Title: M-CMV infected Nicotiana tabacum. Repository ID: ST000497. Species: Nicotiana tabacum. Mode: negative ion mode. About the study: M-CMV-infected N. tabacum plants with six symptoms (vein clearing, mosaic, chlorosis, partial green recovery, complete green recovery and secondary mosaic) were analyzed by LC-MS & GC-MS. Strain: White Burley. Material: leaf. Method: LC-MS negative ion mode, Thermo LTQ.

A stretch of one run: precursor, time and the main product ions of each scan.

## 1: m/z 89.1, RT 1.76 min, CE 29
88.8, int 100
87.9, int 18

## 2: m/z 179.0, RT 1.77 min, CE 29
134.7, int 100
161.0, int 54
142.9, int 33
133.9, int 32
88.8, int 27
118.8, int 25
132.8, int 24
130.8, int 11
106.5, int 8
112.9, int 7
86.7, int 6
148.8, int 5
159.2, int 5
116.8, int 4
179.2, int 4
151.0, int 3
149.9, int 2
124.9, int 2
100.8, int 2
70.6, int 2
135.9, int 2
140.9, int 1

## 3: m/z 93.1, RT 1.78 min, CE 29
92.8, int 100
61.9, int 1

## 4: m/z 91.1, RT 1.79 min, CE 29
90.7, int 100
90.0, int 7

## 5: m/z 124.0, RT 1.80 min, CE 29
61.8, int 100
79.6, int 84
123.9, int 33
104.8, int 12
104.0, int 7
78.3, int 4
92.9, int 3
91.6, int 2
105.9, int 2
59.8, int 1
90.9, int 1

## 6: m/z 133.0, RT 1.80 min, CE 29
132.8, int 100
114.9, int 1

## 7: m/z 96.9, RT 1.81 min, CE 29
96.7, int 100
52.7, int 2

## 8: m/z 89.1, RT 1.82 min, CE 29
88.8, int 100
87.7, int 14

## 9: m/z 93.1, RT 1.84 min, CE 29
92.8, int 100
61.0, int 1
73.9, int 1
90.0, int 1
61.9, int 1

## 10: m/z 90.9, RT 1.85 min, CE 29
90.7, int 100
75.9, int 1
72.9, int 1

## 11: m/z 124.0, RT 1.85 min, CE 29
61.8, int 100
79.7, int 77
123.9, int 27
104.8, int 15
91.8, int 5
59.7, int 4
105.8, int 3
103.8, int 3
92.9, int 3
90.8, int 2

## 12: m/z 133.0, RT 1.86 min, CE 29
132.9, int 100
115.0, int 1
